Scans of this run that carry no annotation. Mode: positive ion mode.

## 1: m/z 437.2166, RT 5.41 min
       M/Z    rel_int
=====================
   437.213        100
   435.267         12
   434.188          9
   422.354          4
   417.112          4
   364.279          3
   334.104          3
   325.062          4
   314.171          6
   286.149          3
   284.205          3
   282.166          7
   273.169          5
   253.018          4
   238.177          4
   223.751          3
   215.146          4
   197.121          3
   197.010          4
   185.060          3
   183.121          3
   178.097          4
   177.128          3
   177.091          6
   174.064          3
   163.146          4
   149.101          4
   122.077          4

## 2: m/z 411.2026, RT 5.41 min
       M/Z    rel_int
=====================
   395.202          7
   394.201          7
   393.193         11
   378.208          7
   377.196         10
   375.250          9
   361.276          8
   322.132          6
   321.130         14
   274.171         17
   273.168         83
   251.049          7
   217.084         14
   211.097          6
   202.116         12
   201.109         38
   193.117          7
   193.086         43
   178.090         18
   177.089        100
   149.060          7
   149.024          7
   129.050          8
   123.078          7
   123.045          7
   121.026         27
   111.042         19
   105.033         33

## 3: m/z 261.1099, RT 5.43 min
       M/Z    rel_int
=====================
   261.108        100
   259.098          4
   245.221          3
   243.209          4
   241.190          4
   219.071          4
   218.089          4
   211.082          4
   208.049          5
   204.184          4
   203.030          5
   192.968          4
   189.118          5
   187.162          4
   186.156          5
   185.153         11
   158.106          5
   153.070          4
   139.108          4
   128.060          4
   119.090          4
   111.116          4
   108.057          4
   107.081          6
   105.036          4
    99.078          5

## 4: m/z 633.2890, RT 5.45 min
       M/Z    rel_int
=====================
   633.286        100
   631.417          9
   614.383          9
   502.706          8
   497.725          8
   490.293         10
   366.229          8
   366.134         34
   365.134         81
   351.175          7
   339.247         10
   338.101         13
   337.102         42
   300.259         11
   299.259         19
   293.122          7
   291.141          8
   290.141          9
   289.141         79
   282.247         14
   281.248         30
   263.233         16
   217.048          7
   193.086          7
   189.113          8
   161.136          7
   131.083          8
   111.116          7

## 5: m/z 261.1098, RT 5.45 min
       M/Z    rel_int
=====================
   261.109        100
   259.282         15
   259.099          7
   245.227         19
   226.191          7
   225.179         14
   209.155          6
   203.181          6
   197.189          7
   189.110         15
   187.149          7
   187.113          6
   185.153         12
   172.103          6
   171.099          9
   163.148          6
   160.120          6
   153.088          7
   151.111         12
   143.106          6
   137.094          6
   133.103          6
   127.113         11
   125.095         10
   121.101          6
   121.064          6
   109.097         12
   105.052          7

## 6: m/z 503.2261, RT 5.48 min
       M/Z    rel_int
=====================
   503.224        100
   485.327          8
   469.351          8
   467.230          8
   434.158          8
   415.234         11
   379.197         11
   366.194         10
   365.676          8
   365.167         35
   364.655          9
   357.180          9
   345.279          8
   313.208         10
   265.185          9
   261.176          9
   257.068          8
   202.118         10
   188.151         10
   179.105         11
   179.004          8
   171.110          8
   163.075         10
   161.136         10
   147.081          8
   129.024          8
   105.030          9
    95.082          8

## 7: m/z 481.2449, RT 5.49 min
       M/Z    rel_int
=====================
   380.297          7
   378.189          7
   377.195         65
   371.201          7
   365.175         15
   359.201          9
   325.177          7
   322.016          7
   305.185          7
   287.147         11
   274.169         10
   273.170         36
   260.162          7
   239.166          9
   222.101          9
   202.116          9
   201.109         28
   195.095         10
   178.096         11
   177.891          9
   177.089        100
   159.102         12
   155.103          7
   149.131          7
   147.112          7
   125.096          7
   106.033          7
   105.033         34

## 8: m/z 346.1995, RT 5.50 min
       M/Z    rel_int
=====================
   328.181          4
   327.073          4
   291.180          3
   274.172         16
   273.168         40
   271.223          3
   256.165          3
   255.154          9
   238.147          4
   237.140         26
   228.135         49
   219.122          6
   202.114          6
   201.110        100
   192.107          5
   183.100         14
   164.075          3
   163.074          7
   147.066          4
   137.094          3
   129.053         25
   128.082         22
   111.043         29
   101.059         10

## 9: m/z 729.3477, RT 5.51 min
       M/Z    rel_int
=====================
   729.344        100
   727.426         10
   727.385          7
   727.318          8
   642.241          5
   612.376          4
   519.629          5
   505.312          4
   493.242          4
   459.267          4
   428.283          5
   417.189          5
   401.219          6
   384.695          5
   367.225          4
   337.110          5
   311.689          6
   292.221          4
   275.158          4
   246.149          4
   245.165          4
   235.131          5
   201.112          6
   169.095          4
   143.107          4
   139.117          5
   133.105          5
   119.086          7

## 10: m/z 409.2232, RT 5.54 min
       M/Z    rel_int
=====================
   391.210          5
   377.193          4
   274.171          3
   273.169         18
   209.111          3
   201.111          8
   192.108          5
   191.105        100
   177.090         22
   157.123          3
   120.054          4
   119.048         25
   111.041          5
   105.032          3
    91.052          4

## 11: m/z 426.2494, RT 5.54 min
       M/Z    rel_int
=====================
   423.201          3
   409.345          3
   409.218          3
   392.210          5
   391.210         14
   305.113          3
   287.182          4
   274.171          3
   273.168         11
   215.127         11
   209.118          4
   201.109          9
   192.106         10
   191.106        100
   178.090          3
   177.089         33
   137.058          3
   120.052          4
   119.048         24
   111.043          3
   105.033          6
   101.057          3

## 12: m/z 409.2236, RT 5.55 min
       M/Z    rel_int
=====================
   407.209          8
   406.227         12
   391.210         16
   321.107          6
   287.691          7
   287.185          8
   274.166          7
   273.169         17
   263.127          6
   251.051         11
   217.084          9
   215.127         11
   202.109          6
   201.110         18
   195.104          8
   192.109         15
   191.105        100
   178.094         21
   177.088         83
   147.115          7
   145.094          6
   129.051          8
   120.049          6
   119.048         35
   112.074          7
   111.046          6
   105.032         23
    91.055          6

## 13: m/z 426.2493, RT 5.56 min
       M/Z    rel_int
=====================
   424.200          8
   423.194         15
   410.228          7
   409.289          6
   391.210         11
   359.155          7
   341.129          8
   321.295          7
   320.288          8
   293.204          6
   287.180          8
   275.175          6
   273.167         19
   250.168          6
   247.164          6
   245.124          6
   207.136          7
   201.107         10
   192.111         11
   191.105        100
   181.800          7
   178.095          6
   177.090         58
   167.106          6
   143.081          7
   141.110          6
   119.048         23
   105.032         17

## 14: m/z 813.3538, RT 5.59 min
       M/Z    rel_int
=====================
   813.351        100
   810.459          8
   809.398          5
   574.259          6
   552.300          5
   546.121          5
   453.222         10
   432.240         11
   407.211          5
   311.193          7
   294.199          5
   271.176          5
   252.181          7
   251.182         15
   215.143          5
   209.131          5
   195.113          5
   167.084          8
   166.077          5
   163.118          5
   155.108          6
   149.058          5
   141.094          5
   131.081          8
   129.069          8
   127.080          6
   121.066          5
   115.053          6

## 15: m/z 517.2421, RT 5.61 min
       M/Z    rel_int
=====================
   517.238        100
   507.487          4
   461.320          4
   461.220          4
   455.295          4
   423.233          4
   423.196          4
   355.176          4
   323.221          4
   323.140          5
   321.105         12
   300.104          4
   283.187          6
   251.124          4
   221.119          4
   217.095          4
   216.138          4
   207.055          5
   191.141          4
   163.074         14
   135.080          6
   125.002          5
   118.094          4
   117.092          9
   111.044          4
   107.048          4
   105.032          9
    84.090          4

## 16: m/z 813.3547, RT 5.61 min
       M/Z    rel_int
=====================
   813.349        100
   810.426          8
   774.489          6
   733.352          6
   713.759          5
   574.278          7
   523.124          6
   513.244          8
   492.271          8
   432.262          7
   418.184          5
   417.184          9
   393.203          5
   371.217          6
   370.211          5
   267.144          5
   251.180         12
   209.134          8
   200.122          5
   167.083          6
   143.084          6
   142.072          5
   141.069          7
   135.075          5
   131.084         11
   130.074          5
   127.074          6
    91.052         12

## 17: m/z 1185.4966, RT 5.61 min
       M/Z    rel_int
=====================
  1185.493        100
  1182.544         10
  1181.536         13
  1126.470         11
  1125.476         16
  1067.465          9
  1066.448         13
  1065.464         15
  1006.425         19
  1005.420         20
   945.398         35
   887.401          8
   886.393         13
   885.387         26
   826.368         11
   825.356         25
   705.330         13
   563.298          8
   338.124         11
   287.170          9
   271.137          9
   233.115          9
   209.132         12
   205.100         11
   191.102         11
   171.113          8
   167.084          8
    95.051         11

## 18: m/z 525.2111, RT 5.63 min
       M/Z    rel_int
=====================
   525.209        100
   523.309          3
   522.339          2
   492.276          2
   489.351          3
   471.344          5
   449.304          3
   412.241          2
   377.322          2
   377.192         11
   360.109          2
   335.166          2
   289.140          2
   258.123          2
   249.125          2
   227.124          4
   217.168          2
   207.077          4
   189.019          3
   178.090          2
   177.088          8
   155.079          2
   128.060          2
   125.058          4
   118.099          3
   107.046          3
   105.032          3
    95.087          3

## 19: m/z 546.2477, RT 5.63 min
       M/Z    rel_int
=====================
   544.320         11
   531.304          8
   530.302          7
   530.218         14
   529.297          7
   529.219         18
   473.273         15
   407.182          9
   402.220         10
   401.216         28
   379.196         13
   378.194         42
   377.195        100
   375.154         10
   336.128          8
   335.123         19
   330.195          9
   329.194         34
   274.174         12
   273.169         39
   227.125         11
   201.112         20
   178.089          8
   177.091         41
   129.090         36
   111.042         24
   105.033         18
   101.058         10

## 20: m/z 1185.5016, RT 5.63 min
       M/Z    rel_int
=====================
  1185.494        100
  1182.548          8
  1181.539         14
  1126.483         15
  1125.464         11
  1065.460         23
  1007.446          8
  1005.431          9
   946.428         16
   945.400         18
   886.377          8
   885.380         17
   825.367         12
   766.337         11
   765.345         11
   585.293         10
   563.291          8
   444.262         10
   443.251          9
   383.229         15
   307.167         13
   247.145         12
   245.121          8
   209.134         14
   197.136         10
   169.099         10
   157.099          8
   147.080         11

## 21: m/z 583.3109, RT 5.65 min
       M/Z    rel_int
=====================
   583.306        100
   581.351          7
   567.354          8
   567.312          5
   566.368          5
   512.115          4
   432.200          4
   401.218         10
   377.198          4
   372.678          5
   363.209          4
   343.133          4
   314.920          5
   311.144          4
   292.194          4
   280.154          4
   273.167          9
   241.098          4
   236.168          4
   191.182          5
   189.111          4
   173.112          4
   149.058          5
   143.114          5
   123.080          4
   119.086          5
    95.049          4
    93.070          6

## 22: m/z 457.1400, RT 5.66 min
       M/Z    rel_int
=====================
   457.137        100
   455.257          4
   443.207          3
   439.304          4
   437.245          3
   425.334          3
   414.150          6
   405.251          3
   403.273          3
   321.253          3
   317.171          3
   312.100          4
   298.137          3
   296.029          3
   281.050          4
   267.164          3
   261.179          3
   261.107          4
   257.191          3
   224.162          3
   195.889          3
   195.135          3
   187.111          3
   178.092         10
   177.089         30
   123.042          3
   105.032         17
   101.054          3

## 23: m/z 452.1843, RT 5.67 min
       M/Z    rel_int
=====================
   450.265          8
   433.188         10
   421.243         10
   405.167         10
   395.343          8
   381.151          9
   375.678          9
   361.741         10
   349.188          8
   323.165         10
   280.164          8
   275.204          8
   261.105         19
   249.191          8
   237.144          8
   193.084          8
   190.172         12
   178.093         21
   177.090        100
   164.117          8
   163.143          8
   141.122         14
   141.098         11
   139.075         10
   137.131          9
   121.060          9
   106.032          8
   105.031         14

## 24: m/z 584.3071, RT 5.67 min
       M/Z    rel_int
=====================
   581.376          6
   581.345          7
   567.275         15
   550.270          9
   549.276         10
   531.400          9
   529.370         10
   446.250         11
   445.244          7
   402.222         11
   401.215         41
   379.246          6
   376.168          6
   373.216          6
   367.176          8
   350.168         10
   349.162         28
   273.167         20
   227.127          7
   201.111          9
   177.090          6
   150.062         15
   149.058        100
   129.052          9
   125.060          8
   111.043         12
   105.030         12
   101.058         12

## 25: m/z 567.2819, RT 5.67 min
       M/Z    rel_int
=====================
   565.329          9
   565.290         13
   549.270         15
   445.238         21
   413.696          9
   404.307         10
   403.223         10
   401.216         56
   377.152         10
   373.183         11
   351.164         12
   349.161         40
   337.095         15
   333.199         12
   317.217         15
   273.168         19
   271.097          8
   259.101          8
   237.119         10
   201.153          9
   197.116         10
   178.999          8
   150.061         11
   149.059        100
   141.084         10
   135.041          9
   111.042         11
   105.032         21

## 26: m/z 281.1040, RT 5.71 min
       M/Z    rel_int
=====================
   281.103        100
   279.236          5
   276.081          2
   275.078          7
   271.074          2
   257.068         12
   236.107          2
   231.094          2
   229.089          3
   226.084         20
   203.021          6
   199.060          3
   197.008          2
   195.133          2
   193.037          2
   185.011         14
   177.093          8
   166.999          3
   157.083          2
   153.030          9
   147.031          5
   141.092          4
   141.020          4
   139.005          3
   129.020          4
   123.043          2
   111.043          2
   105.033         11

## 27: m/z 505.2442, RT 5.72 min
       M/Z    rel_int
=====================
   505.239        100
   480.076          4
   467.802          3
   401.217          4
   384.215          3
   383.207          4
   378.198          6
   377.194         36
   373.239          3
   327.681          4
   318.823          3
   275.089          3
   273.165          6
   261.107          5
   247.856          3
   247.167          3
   237.110          3
   229.049          3
   217.122          3
   201.110          7
   178.092          5
   177.090         20
   147.084          3
   131.083          3
   123.045          6
   111.044          5
   105.031         15
   101.057          3

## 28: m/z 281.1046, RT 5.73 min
       M/Z    rel_int
=====================
   281.102        100
   279.231          5
   275.077          7
   263.133          3
   257.071          8
   251.131          3
   235.084          3
   226.169          3
   226.083         14
   215.023          4
   203.022          4
   201.113          3
   197.010          3
   185.009          8
   184.072          3
   177.092          7
   167.002          6
   153.029          7
   147.035          4
   141.091          4
   141.020          9
   133.096          3
   130.024          3
   129.023          4
   125.051          3
   107.088          3
   105.067          3
   105.034         15

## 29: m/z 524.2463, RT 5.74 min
       M/Z    rel_int
=====================
   522.282          3
   505.242          9
   402.215          4
   401.214         11
   395.195          5
   379.201          4
   378.197         12
   377.193         64
   329.156          4
   273.169         10
   255.158          3
   202.114         11
   201.162          3
   201.111         54
   199.095          3
   195.100          5
   183.097          4
   178.094         12
   177.089        100
   129.052          6
   125.092          4
   123.044          6
   111.043          7
   106.035          4
   105.032         26
   101.058          4

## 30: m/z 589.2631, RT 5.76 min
       M/Z    rel_int
=====================
   589.262        100
   587.397         13
   587.280         25
   571.309          8
   570.463          8
   472.159          8
   387.171          8
   337.096          9
   333.174          8
   331.192         13
   323.176          8
   315.166          8
   304.161          8
   299.123         11
   295.182          8
   275.198         12
   274.176          8
   261.107         12
   258.187          8
   249.083          8
   247.143          8
   245.135         16
   228.129          8
   189.126         12
   173.092          8
   155.141          8
   127.072         11
   105.031         12

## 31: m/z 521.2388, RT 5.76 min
       M/Z    rel_int
=====================
   519.330          4
   517.311          5
   505.257          4
   503.330          4
   487.334          5
   401.204          8
   400.204          7
   399.199         16
   377.194          8
   345.149         10
   328.136          5
   327.146          8
   310.146          5
   309.134          6
   223.094          4
   201.112         11
   199.095         58
   194.163          4
   178.091         16
   177.090        100
   155.106          4
   149.128          5
   145.051          8
   127.034          6
   123.044          5
   111.044          4
   106.034          6
   105.033         23

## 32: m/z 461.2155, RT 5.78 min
       M/Z    rel_int
=====================
   461.212        100
   458.232          4
   441.322          5
   435.277          5
   429.349          5
   417.282          6
   389.259          6
   373.208          4
   367.149          6
   366.173          5
   334.096          4
   317.164          5
   306.990          4
   217.075          4
   209.111          5
   202.036          5
   193.086          6
   187.086          4
   177.095          5
   175.088          5
   174.117          5
   173.126          5
   171.097          4
   143.111          6
   124.046          5
   106.035          4
   105.031          4
    95.084          5

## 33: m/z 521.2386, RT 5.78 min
       M/Z    rel_int
=====================
   519.370         11
   519.319         29
   519.242         11
   498.484         10
   489.316         11
   401.179         11
   399.197         17
   378.208         11
   377.192         54
   345.147         12
   327.077         30
   309.133         14
   307.091         10
   266.125         11
   247.096         10
   228.090         16
   211.172         10
   201.110         27
   200.094         10
   199.094         38
   180.076         15
   179.069         20
   178.091         23
   177.090        100
   157.068         11
   111.042         19
   105.031         11
    99.048         11

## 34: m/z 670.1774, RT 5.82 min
       M/Z    rel_int
=====================
   349.059         13
   328.080         18
   327.077        100
   251.044          6
   233.035         10
   215.024          3
   153.069          3

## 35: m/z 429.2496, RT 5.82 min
       M/Z    rel_int
=====================
   429.248        100
   411.370          4
   394.235          3
   386.174          3
   384.160          4
   369.137          2
   365.179          4
   343.169          6
   328.127          2
   320.136          7
   301.196          5
   287.155          2
   284.108          2
   283.186          7
   275.081          3
   233.136          4
   216.131          2
   215.126         27
   185.010          3
   167.004          2
   165.094          2
   151.111          3
   141.020          3
   129.054          2
   123.012          3
   111.042          6
   106.051          3
   101.059          8

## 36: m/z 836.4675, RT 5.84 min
       M/Z    rel_int
=====================
   836.461         53
   834.437          6
   820.435         16
   819.435         24
   803.440          7
   802.429         25
   801.428         31
   731.374          6
   729.365         12
   691.390          7
   673.379          7
   641.316          6
   601.323         17
   569.254          9
   495.257          9
   473.272         14
   441.207         10
   423.192          8
   402.219          6
   401.213         38
   273.169         26
   255.156         11
   202.112         13
   201.111        100
   183.098          7
   129.052         10
   111.044         34
   101.059          7

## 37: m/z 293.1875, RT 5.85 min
       M/Z    rel_int
=====================
   291.191          4
   282.167          3
   177.090          4
   167.054          3
   154.033         12
   153.030        100
   136.930          4
   109.106          3
    98.983         19

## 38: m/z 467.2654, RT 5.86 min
       M/Z    rel_int
=====================
   449.311          7
   427.152          6
   419.112          6
   378.194         18
   377.198         20
   345.227         17
   341.268          6
   322.119          6
   305.171          6
   305.101          6
   274.172          6
   273.168         40
   228.108          6
   208.169          6
   202.117         11
   201.111         39
   197.008          6
   195.101          8
   187.099          6
   178.092         19
   177.089        100
   152.079          6
   129.051          8
   119.079          6
   112.049          7
   111.043          6
   105.034         32
   101.060         11

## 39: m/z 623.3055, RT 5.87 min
       M/Z    rel_int
=====================
   623.303        100
   621.366          9
   620.375         10
   620.337          8
   605.416         10
   604.329          8
   467.264          7
   446.830          7
   429.147          6
   365.764          7
   353.186          7
   352.196         10
   343.195          7
   335.183         11
   333.205         10
   309.178          7
   293.185         20
   283.202          6
   279.190          6
   273.163          8
   227.128          7
   165.057          6
   153.090          6
   153.029         16
   149.092          6
   120.082          8
    98.985         11
    95.084          6

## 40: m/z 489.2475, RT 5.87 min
       M/Z    rel_int
=====================
   489.247        100
   487.321         11
   474.339          7
   469.314         14
   455.257          6
   453.325         10
   445.301          6
   443.323          6
   319.154          6
   315.156          6
   310.126          6
   299.211          6
   295.166          6
   281.143          6
   260.245          6
   229.193          6
   227.157          7
   225.041          6
   217.192          6
   211.007          6
   153.031          6
   149.059          8
   133.062          6
   127.080          7
   119.089          6
   115.051          6
   113.091         11
   105.032          6

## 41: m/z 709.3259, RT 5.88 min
       M/Z    rel_int
=====================
   707.481          4
   707.444          5
   707.395          4
   706.421          4
   689.431          6
   672.437          3
   515.612          4
   486.672          3
   484.272          3
   419.264          5
   419.139          7
   418.145         38
   417.141        100
   396.165          5
   395.156          4
   381.213          3
   366.138         13
   365.133         44
   353.201          4
   337.094          3
   297.204          3
   293.214          4
   285.211          3
   211.114          4
   201.110          3
   149.060          4
   133.105          4
   124.077          3

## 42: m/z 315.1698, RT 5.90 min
       M/Z    rel_int
=====================
   315.167        100
   313.235          9
   313.163          8
   279.227          4
   276.247          3
   232.098          3
   217.186          3
   215.020          3
   209.195          3
   200.091          3
   195.133          4
   193.020          3
   185.078          3
   177.089          7
   175.012         15
   174.973          3
   170.092          3
   163.080          3
   151.065          3
   150.060          7
   149.059         63
   142.021          3
   141.117          4
   121.101          3
   110.978          3
   105.032         30
    97.063          3
    92.064          3

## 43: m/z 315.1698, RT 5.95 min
       M/Z    rel_int
=====================
   315.167        100
   313.165          5
   299.230          2
   298.250          2
   298.091          2
   292.133          2
   276.294          3
   273.058          2
   259.210          2
   239.209          2
   211.173          2
   203.146          2
   197.079          2
   193.019          2
   185.028          2
   178.091          2
   177.089          5
   176.014          2
   175.077          2
   175.012         10
   170.002          2
   155.111          2
   150.061          4
   149.058         36
   128.062          2
   113.055          2
   105.069          2
   105.032         15

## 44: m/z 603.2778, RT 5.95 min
       M/Z    rel_int
=====================
   603.275        100
   601.363          3
   601.314          3
   588.305          2
   587.295          7
   565.289          4
   561.343          3
   366.141          3
   365.137          9
   363.180          5
   315.167         24
   310.216          3
   307.195          5
   295.192          4
   294.190          8
   293.186         39
   263.178          4
   261.105          5
   227.120          3
   205.144          4
   177.088          3
   153.030         20
   151.111          2
   129.054          3
   111.043          3
   105.032          3
   103.075          3
    98.981          4

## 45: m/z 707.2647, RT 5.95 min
       M/Z    rel_int
=====================
   691.387          4
   680.803          3
   663.362          3
   592.733          4
   531.245          4
   417.257          7
   417.189         10
   413.191          4
   377.256          3
   367.149          8
   366.138         16
   365.136        100
   350.218          4
   335.199          5
   315.173          6
   291.155          3
   273.149          5
   271.172          3
   177.093          4
   165.092          3
   163.071          4
   153.126          3
   133.105          3
   111.045          3
   105.071          3
   105.032          6
   103.055          3
    95.087          4

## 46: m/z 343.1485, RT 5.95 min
       M/Z    rel_int
=====================
   327.079          4
   164.076         11
   163.074        100
   106.037          8
   105.032         40

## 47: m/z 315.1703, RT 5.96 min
       M/Z    rel_int
=====================
   315.168        100
   313.210          1
   313.156          4
   244.219          1
   177.089         14
   176.012          2
   175.011          9
   167.108          1
   150.061          6
   149.094          2
   149.058         39
   115.965          1
   106.035          2
   105.032          9

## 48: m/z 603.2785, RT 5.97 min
       M/Z    rel_int
=====================
   603.277        100
   601.361          4
   601.321          7
   596.891          4
   587.297          6
   541.331          5
   518.809          4
   389.199          4
   366.139          5
   365.135         16
   333.191          9
   316.176          5
   315.167         47
   313.162          7
   310.205          6
   295.194          7
   294.190         10
   293.186         42
   277.216          5
   261.103          8
   177.092          6
   154.035          4
   153.030         39
   147.074          6
   123.043          4
   105.033          5
    98.985          5
    91.052          4

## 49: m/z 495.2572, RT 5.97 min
       M/Z    rel_int
=====================
   495.254        100
   493.320          8
   475.277          7
   471.121          6
   354.203          7
   343.173          8
   324.704          7
   319.139          7
   281.096          6
   277.177          9
   273.140          8
   237.196          8
   223.151          7
   209.123          6
   207.144          7
   205.123          6
   201.112         18
   199.091          9
   195.124         14
   184.083          6
   177.128          7
   177.089         14
   153.053          8
   152.110          7
   135.083          6
   121.101         12
   120.090          6
   105.032          6

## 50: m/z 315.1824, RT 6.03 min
       M/Z    rel_int
=====================
   315.178          7
   178.092         15
   177.090        100
   149.059         13
   105.033         22

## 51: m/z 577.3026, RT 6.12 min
       M/Z    rel_int
=====================
   577.300        100
   378.196          2
   377.192          9
   255.158          4
   201.112          4
   178.093         10
   177.090         77
   123.043          3
   111.043          9
   105.032         28

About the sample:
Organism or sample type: Homo sapiens
Instrument: maXis
Sample: material: skin swab
Project: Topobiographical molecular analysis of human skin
